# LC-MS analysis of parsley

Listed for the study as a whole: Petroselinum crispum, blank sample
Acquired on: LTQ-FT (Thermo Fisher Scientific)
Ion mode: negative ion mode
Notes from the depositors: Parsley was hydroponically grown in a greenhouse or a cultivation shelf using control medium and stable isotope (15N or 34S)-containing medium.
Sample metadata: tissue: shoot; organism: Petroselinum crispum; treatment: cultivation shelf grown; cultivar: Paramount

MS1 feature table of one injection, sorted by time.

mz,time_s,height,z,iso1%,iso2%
979.3066,2837,6.5e4,1,39,-
181.0716,2837,5.4e4,-,-,-
549.1807,2837,5.4e4,-,-,-
833.3375,2837,4.2e4,-,-,-
697.3620,2837,4.1e4,-,-,-
478.1584,2837,3.0e4,-,-,-
637.2144,2837,2.9e4,-,-,-
499.2144,2837,2.6e4,-,-,-
541.2302,2837,2.3e4,-,-,-
853.3732,2841,8.1e4,1,33,-
721.1239,2841,7.1e4,-,-,-
413.1451,2841,2.9e4,-,-,-
479.2141,2841,2.9e4,-,-,-
829.3133,2841,2.0e4,-,-,-
525.2519,2841,1.7e4,-,-,-
929.4189,2844,9.9e4,1,38,-
445.2072,2844,7.3e4,-,-,-
669.2394,2844,6.2e4,-,-,-
523.1815,2844,4.7e4,-,-,-
691.2598,2844,2.0e4,-,-,-
1081.2450,2848,1.0e5,-,-,-
1095.3498,2848,3.0e4,-,-,-
1031.3569,2852,1.0e5,-,-,-
575.1976,2852,6.1e4,-,-,-
941.4299,2852,5.5e4,-,-,-
465.1958,2852,4.7e4,-,-,-
519.2142,2856,1.2e5,-,-,-
993.4803,2856,1.1e5,-,-,-
601.2337,2856,9.9e4,-,-,-
649.2937,2856,5.9e4,-,-,-
677.0248,2856,4.5e4,-,-,-
841.4185,2856,4.2e4,-,-,-
591.1932,2859,8.5e4,-,-,-
748.6441,2861,6.3e4,-,-,-
1255.2787,2864,4.9e4,-,-,-
615.1952,2864,4.0e4,-,-,-
964.8318,2870,1.2e5,-,-,-
649.2748,2870,5.4e4,-,-,-
843.1035,2873,1.2e5,-,-,-
962.2550,2873,1.1e5,-,-,-
747.0976,2873,1.0e5,-,-,-
1120.6260,2873,9.0e4,-,-,-
959.6828,2873,6.6e4,-,-,-
562.9548,2876,1.2e5,-,-,-
561.1999,2876,8.5e4,-,-,-
677.0293,2876,8.2e4,-,-,-
610.5709,2876,7.6e4,-,-,-
560.3260,2876,7.5e4,-,-,-
649.3363,2876,5.8e4,-,-,-
562.0767,2879,1.2e5,-,-,-
517.7210,2879,1.1e5,-,-,-
977.2215,2879,5.8e4,-,-,-
649.0103,2879,5.8e4,-,-,-
846.0743,2879,4.8e4,-,-,-
613.6963,2879,4.3e4,-,-,-
518.8410,2882,6.1e4,-,-,-
649.3748,2882,3.0e4,-,-,-
976.7185,2890,1.1e5,-,-,-
712.1375,2890,4.9e4,-,-,-
719.1817,2897,1.2e5,-,-,-
783.1604,2897,1.0e5,-,-,-
417.1767,2900,1.1e5,-,-,-
467.2143,2900,6.8e4,-,-,-
415.1602,2900,5.4e4,-,-,-
1029.3108,2900,4.1e4,-,-,-
1097.3361,2907,9.5e4,-,-,-
551.1952,2907,7.7e4,-,-,-
1346.3083,2907,7.7e4,-,-,-
631.2217,2907,6.6e4,-,-,-
1105.3371,2907,6.5e4,-,-,-
742.1502,2909,6.2e4,-,-,-
1135.3502,2913,1.5e5,-,-,-
813.1723,2913,9.2e4,-,-,-
545.1868,2916,8.4e4,-,-,-
516.9762,2916,7.1e4,-,-,-
1024.3420,2919,1.1e5,-,-,-
633.1808,2919,9.8e4,-,-,-
135.8329,2921,4.2e4,-,-,-
225.0610,2921,3.4e4,-,-,-
679.3305,2921,2.1e4,-,-,-
1127.3808,2924,9.8e4,-,-,-
893.2226,2924,8.2e4,-,-,-
893.7112,2924,8.2e4,-,-,-
561.1409,2924,8.1e4,-,-,-
748.6498,2924,7.3e4,-,-,-
677.0233,2924,5.7e4,-,-,-
875.3505,2927,1.5e5,-,-,-
473.1313,2927,1.2e5,-,-,-
493.2287,2927,1.1e5,-,-,-
179.0712,2927,7.2e4,-,-,-
518.8416,2927,3.5e4,-,-,-
962.2480,2930,8.7e4,-,-,-
612.6497,2930,8.7e4,-,-,-
967.4234,2930,5.8e4,-,-,-
673.2352,2930,3.6e4,-,-,-
678.9306,2930,2.5e4,-,-,-
567.3357,2934,7.3e4,-,-,-
563.8384,2934,5.1e4,-,-,-
729.1000,2938,6.8e4,-,-,-
565.3224,2945,7.2e4,-,-,-
